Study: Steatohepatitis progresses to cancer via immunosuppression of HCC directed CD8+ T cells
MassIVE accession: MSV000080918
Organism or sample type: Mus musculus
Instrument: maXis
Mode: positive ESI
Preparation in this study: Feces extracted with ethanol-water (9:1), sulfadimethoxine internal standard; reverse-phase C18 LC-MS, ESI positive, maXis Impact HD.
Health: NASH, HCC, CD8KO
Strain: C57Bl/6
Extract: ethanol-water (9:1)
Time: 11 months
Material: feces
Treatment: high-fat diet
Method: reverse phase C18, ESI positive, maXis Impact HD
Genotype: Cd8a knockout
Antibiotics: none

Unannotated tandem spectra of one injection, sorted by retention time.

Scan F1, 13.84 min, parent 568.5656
Strong (>40%):
568.562
Medium (10-40%):
258.155,282.279,300.292,565.566,566.428
Weak (<10%):
110.107,121.105,173.090,254.289,264.265,301.294,311.305,312.330,328.321,464.542,508.345,565.429

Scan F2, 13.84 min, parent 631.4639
Strong (>40%):
629.508,631.462
Medium (10-40%):
267.139,307.263,324.206,325.205,560.495,561.502,629.424
Weak (<10%):
223.170,227.097,268.137,324.368,373.342,517.414,628.495,628.768,629.573

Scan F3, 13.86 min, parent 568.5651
Strong (>40%):
568.562
Medium (10-40%):
173.094,258.160,282.285,300.292,565.414
Weak (<10%):
239.233,252.273,259.173,264.269,284.284,292.305,301.293,302.302,310.308,312.330,326.266,566.415

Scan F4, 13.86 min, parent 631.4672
Strong (>40%):
629.511,631.462
Medium (10-40%):
324.201,560.496,628.502
Weak (<10%):
108.085,137.063,191.145,267.134,323.195,325.199,329.276,471.379,561.504,613.524,614.520,628.461,628.715

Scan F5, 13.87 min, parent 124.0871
Strong (>40%):
124.087
Medium (10-40%):
124.040
Weak (<10%):
123.091,123.964

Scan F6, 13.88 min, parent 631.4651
Strong (>40%):
629.514,631.470
Medium (10-40%):
324.204,561.514,628.428,628.500
Weak (<10%):
84.084,117.092,165.133,267.136,307.218,325.208,431.373,560.494,610.515,613.508,628.729,629.829

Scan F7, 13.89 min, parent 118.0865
Strong (>40%):
118.086
Medium (10-40%):
116.973
Weak (<10%):
117.956,117.977,118.064

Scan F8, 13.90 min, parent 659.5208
Strong (>40%):
656.529,659.519
Medium (10-40%):
657.532
Weak (<10%):
655.533,656.631

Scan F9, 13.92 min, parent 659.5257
Strong (>40%):
656.528
Medium (10-40%):
655.520,657.531
Weak (<10%):
264.270,656.622,657.368,657.479

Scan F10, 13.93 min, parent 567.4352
Strong (>40%):
264.270,546.526,567.437
Medium (10-40%):
173.095,252.271,258.159,265.272,282.278,300.294,332.275,546.470,547.534
Weak (<10%):
283.286,284.298,327.338,528.498,548.557,565.550

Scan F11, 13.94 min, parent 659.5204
Strong (>40%):
656.527,659.518
Medium (10-40%):
655.516,657.534
Weak (<10%):
263.161,589.446,657.484

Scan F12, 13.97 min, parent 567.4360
Strong (>40%):
546.523,567.436
Medium (10-40%):
258.162,264.271,265.277,282.281,547.528,565.413
Weak (<10%):
252.267,283.278,300.288,312.326,328.322,332.271,528.503,548.528,564.540,565.600

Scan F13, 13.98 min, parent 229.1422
Strong (>40%):
229.143
Medium (10-40%):
148.092,184.894
Weak (<10%):
119.959,119.977,149.070,160.087,160.143,186.979

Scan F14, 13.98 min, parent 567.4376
Strong (>40%):
264.271,567.440
Medium (10-40%):
173.094,258.162,265.273,282.279,300.293,312.330,332.269,546.521,547.540
Weak (<10%):
252.266,259.163,270.278,283.283,528.513,565.299,565.533

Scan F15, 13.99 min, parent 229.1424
Strong (>40%):
229.142
Medium (10-40%):
148.091
Weak (<10%):
80.883,160.967,163.965,175.102,181.978,182.119,184.891,186.982,189.117

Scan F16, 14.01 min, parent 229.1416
Strong (>40%):
229.142
Weak (<10%):
134.963,141.984,142.990,148.089,174.103,181.975,184.895,189.117,190.110

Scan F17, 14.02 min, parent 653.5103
Strong (>40%):
653.510
Weak (<10%):
179.104,194.125,233.153,236.143,252.266,275.166,289.180,303.181,346.247,586.504,615.530,632.619,650.626,651.447,651.494,651.729,651.952

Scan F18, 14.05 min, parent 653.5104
Strong (>40%):
653.510
Weak (<10%):
149.097,179.105,236.143,247.170,264.263,275.165,289.176,303.202,346.248,615.546,632.645,633.651,650.501,651.457,651.494,651.700,651.942

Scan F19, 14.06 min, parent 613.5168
Strong (>40%):
611.496,613.513
Medium (10-40%):
610.481
Weak (<10%):
150.101,193.084,223.137,226.245,349.315,408.259,439.363,471.378,475.461,592.526,596.567,609.210,610.567,610.996,611.137

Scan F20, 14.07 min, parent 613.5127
Strong (>40%):
611.500,613.513
Medium (10-40%):
610.491
Weak (<10%):
157.105,177.159,217.076,237.119,300.297,320.931,334.159,471.378,515.431,595.525,596.547,610.591,611.392

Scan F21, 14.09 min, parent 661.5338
Strong (>40%):
661.538
Medium (10-40%):
658.542,659.525
Weak (<10%):
135.119,175.135,261.230,263.162,331.206,393.290,409.767,437.297,467.258,525.354,525.467,554.884,607.401,658.110,659.461

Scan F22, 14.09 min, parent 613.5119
Strong (>40%):
611.501,613.516
Medium (10-40%):
610.509
Weak (<10%):
95.085,121.101,177.124,193.160,205.161,209.156,211.169,223.138,275.160,312.288,431.356,447.421,595.529,609.495,610.477

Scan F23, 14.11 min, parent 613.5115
Strong (>40%):
611.501,613.515
Weak (<10%):
121.107,123.059,160.122,163.112,259.245,282.275,328.334,513.390,561.354,567.494,571.496,596.447,610.417,610.477,610.529,611.203

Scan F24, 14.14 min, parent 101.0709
Strong (>40%):
101.071
Weak (<10%):
97.987

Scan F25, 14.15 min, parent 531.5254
Strong (>40%):
531.526
Medium (10-40%):
317.297,331.320,513.514,514.519
Weak (<10%):
137.106,240.259,305.301,335.305,346.318,444.435,465.788,512.508,514.483,528.515,529.366,529.501,529.555

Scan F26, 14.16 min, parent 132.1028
Strong (>40%):
86.096,132.101
Medium (10-40%):
87.102
Weak (<10%):
111.017

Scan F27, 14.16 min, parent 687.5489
Strong (>40%):
685.536,687.553
Weak (<10%):
101.067,447.383,618.525,684.555,685.430,685.664

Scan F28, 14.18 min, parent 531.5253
Strong (>40%):
513.519,531.524
Medium (10-40%):
514.517
Weak (<10%):
85.063,135.090,136.094,137.108,317.296,326.241,331.318,333.316,349.081,350.329,351.658,357.330,395.144,429.226,529.398

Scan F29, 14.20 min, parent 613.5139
Strong (>40%):
613.515
Medium (10-40%):
611.500
Weak (<10%):
117.077,123.095,137.146,210.077,213.175,223.116,242.167,422.107,471.362,472.371,486.438,592.519,595.549,610.480,610.582,611.593

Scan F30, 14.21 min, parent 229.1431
Strong (>40%):
229.143
Weak (<10%):
149.072,161.017,162.101,165.965,171.079,187.131,188.093,189.117,190.100

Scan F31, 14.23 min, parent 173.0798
Strong (>40%):
173.079
Medium (10-40%):
133.929
Weak (<10%):
114.080,130.063,133.074

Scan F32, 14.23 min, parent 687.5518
Strong (>40%):
685.537,687.555
Weak (<10%):
94.855,101.068,263.166,264.165,310.317,324.174,487.407,545.426,588.462,683.546,684.563,684.654,685.427

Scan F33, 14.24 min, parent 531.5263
Strong (>40%):
531.527
Medium (10-40%):
513.513,514.516
Weak (<10%):
149.102,191.154,205.171,284.305,307.308,317.271,317.320,332.294,345.328,507.554,515.517,529.260,529.367,529.428,529.558

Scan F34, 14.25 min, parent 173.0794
Strong (>40%):
173.081
Medium (10-40%):
130.061,131.068
Weak (<10%):
113.037

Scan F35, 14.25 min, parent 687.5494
Strong (>40%):
687.553
Medium (10-40%):
685.543
Weak (<10%):
91.058,189.162,223.127,317.175,447.392,448.371,481.919,487.420,545.422,587.462,651.427,667.639,683.556,684.556,684.636,685.384

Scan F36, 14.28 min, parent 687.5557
Strong (>40%):
687.552
Medium (10-40%):
685.537
Weak (<10%):
104.112,128.110,196.069,223.129,282.280,347.254,424.314,487.429,666.005,668.798,668.888,683.557,684.548,685.352,685.452,685.651

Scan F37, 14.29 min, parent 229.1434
Strong (>40%):
229.140
Medium (10-40%):
82.946,181.977
Weak (<10%):
135.968,160.104,184.882,186.979,190.099,190.120,211.130

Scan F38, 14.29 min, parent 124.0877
Strong (>40%):
124.087
Medium (10-40%):
124.040
Weak (<10%):
123.086,123.376,124.217

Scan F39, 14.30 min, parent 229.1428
Strong (>40%):
229.143
Medium (10-40%):
116.954,186.982
Weak (<10%):
90.890,110.079,120.076,129.971,130.086,142.996,163.967,189.117,211.123,212.123,223.938

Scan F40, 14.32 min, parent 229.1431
Strong (>40%):
229.143
Weak (<10%):
83.083,119.977,131.965,149.073,150.093,163.965,175.133,186.981

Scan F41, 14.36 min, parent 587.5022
Strong (>40%):
587.498
Medium (10-40%):
585.488
Weak (<10%):
95.085,139.112,187.152,220.142,263.166,281.231,285.188,301.249,336.301,361.340,377.337,404.387,459.425,571.489,573.519,584.564

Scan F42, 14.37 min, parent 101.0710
Strong (>40%):
101.070
Weak (<10%):
100.108

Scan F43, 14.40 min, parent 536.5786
Strong (>40%):
536.576
Medium (10-40%):
282.283,283.287
Weak (<10%):
116.082,281.295,284.288,299.258,299.305,300.324,312.327,327.344,465.330,509.115,515.523,521.516,533.544,534.537,534.568

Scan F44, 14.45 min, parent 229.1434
Strong (>40%):
229.141
Medium (10-40%):
118.965,142.992,148.085,184.886
Weak (<10%):
162.980,173.106

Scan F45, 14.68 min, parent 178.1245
Strong (>40%):
178.126
Medium (10-40%):
119.051,153.938
Weak (<10%):
119.025,129.971,135.070,135.929,137.112,147.080,148.085,160.096,166.905

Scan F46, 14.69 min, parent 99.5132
Strong (>40%):
88.004,97.010
Medium (10-40%):
98.008
Weak (<10%):
89.112,92.945,96.011

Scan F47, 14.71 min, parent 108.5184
Strong (>40%):
87.005,96.010,98.013
Medium (10-40%):
97.012,99.948,106.016
Weak (<10%):
86.008,100.010,101.013

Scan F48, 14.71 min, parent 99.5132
Strong (>40%):
88.004,97.009
Medium (10-40%):
77.998,87.004,88.024,89.003,96.010,98.008
Weak (<10%):
74.937,84.000

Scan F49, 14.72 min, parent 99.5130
Strong (>40%):
87.004,96.010,97.011
Medium (10-40%):
77.998,88.005,98.009
Weak (<10%):
78.999,96.052,97.051

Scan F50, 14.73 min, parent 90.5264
Strong (>40%):
87.005,88.023
Medium (10-40%):
78.999,79.018,88.005

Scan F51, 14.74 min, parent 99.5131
Strong (>40%):
87.004,96.010,97.010
Medium (10-40%):
88.004
Weak (<10%):
77.999,78.999,88.023,90.950,98.005

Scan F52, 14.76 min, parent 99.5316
Strong (>40%):
87.004,88.004,88.024,96.010,97.009
Medium (10-40%):
93.007,97.032,98.003

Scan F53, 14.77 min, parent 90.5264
Strong (>40%):
87.005,88.024
Medium (10-40%):
79.017,82.998,87.990,88.004
Weak (<10%):
84.946

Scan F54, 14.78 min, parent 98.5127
Strong (>40%):
87.004,88.006,96.010,97.008
Medium (10-40%):
86.009,86.986,95.017
Weak (<10%):
89.008,90.946,95.036

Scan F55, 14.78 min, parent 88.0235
Strong (>40%):
77.960,77.997,81.937,86.010

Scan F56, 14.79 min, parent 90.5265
Strong (>40%):
87.004
Medium (10-40%):
78.000,88.004,88.024
Weak (<10%):
87.067

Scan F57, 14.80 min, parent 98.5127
Strong (>40%):
87.004,96.010
Medium (10-40%):
95.013
Weak (<10%):
86.007,86.026,86.934,87.998

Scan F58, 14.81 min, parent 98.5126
Strong (>40%):
87.004,96.009
Medium (10-40%):
77.999,90.947,95.012
Weak (<10%):
79.000,87.094,88.004

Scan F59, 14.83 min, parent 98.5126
Strong (>40%):
87.005,96.009
Medium (10-40%):
78.000,90.950,95.012,97.010
Weak (<10%):
77.000,86.007

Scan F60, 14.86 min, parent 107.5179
Strong (>40%):
86.007,93.020
Medium (10-40%):
75.009,82.983,84.012,95.013,97.991,98.014,101.027,105.028
Weak (<10%):
88.025,97.939,100.997,104.030

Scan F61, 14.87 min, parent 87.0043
Strong (>40%):
75.010,84.016,87.005
Medium (10-40%):
80.011,85.015

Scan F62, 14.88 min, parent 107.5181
Strong (>40%):
86.008,93.019,95.013
Medium (10-40%):
84.015,87.005,98.019,102.025
Weak (<10%):
75.011,82.978,96.018,97.956,98.001,98.997,105.030

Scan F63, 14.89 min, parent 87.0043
Strong (>40%):
75.010,80.012,84.016
Medium (10-40%):
79.946,82.980

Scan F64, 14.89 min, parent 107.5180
Strong (>40%):
86.007,93.020
Medium (10-40%):
77.003,84.017,87.006,87.081,88.004,95.014,99.044,102.027,104.018
Weak (<10%):
90.902,96.009,97.950

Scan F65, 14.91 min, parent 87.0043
Strong (>40%):
84.014
Medium (10-40%):
82.980
Weak (<10%):
87.003

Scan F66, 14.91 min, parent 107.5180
Strong (>40%):
93.021
Medium (10-40%):
82.978,84.018,86.006,95.012,99.013,105.012
Weak (<10%):
86.946,104.872

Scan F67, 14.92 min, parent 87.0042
Strong (>40%):
84.015
Medium (10-40%):
75.009,77.001,78.002,87.008
Weak (<10%):
80.009

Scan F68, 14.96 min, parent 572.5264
Strong (>40%):
526.506
Medium (10-40%):
526.143,527.014,543.507
Weak (<10%):
116.967,167.021,331.223,408.873,469.915,488.503,504.091,519.291,525.840,528.309,530.003,534.183,549.173,572.534

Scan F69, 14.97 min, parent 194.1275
Strong (>40%):
164.986
Medium (10-40%):
90.949,123.965,150.971,155.974,165.988,167.022,173.989
Weak (<10%):
84.960,116.963,117.969,120.981,129.993,132.960,135.047,148.989,166.990,174.984

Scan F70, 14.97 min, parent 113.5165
Strong (>40%):
90.948,93.020,98.007
Medium (10-40%):
84.016,90.016,99.022,100.944,107.015,108.960,111.969
Weak (<10%):
75.010,88.952,89.000,90.092,100.014,101.007,106.030,111.949

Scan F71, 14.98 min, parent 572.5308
Strong (>40%):
526.509,527.012
Medium (10-40%):
535.512,539.518,543.496
Weak (<10%):
149.008,256.010,331.056,359.927,394.825,395.488,442.479,480.768,496.968,509.140,528.502,540.209,553.503

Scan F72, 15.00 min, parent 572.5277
Strong (>40%):
526.508
Medium (10-40%):
337.202,422.069,527.013,538.978,543.496
Weak (<10%):
356.943,374.933,473.402,523.036,523.916,526.400,526.964,527.997,528.516,545.359,547.803,549.066
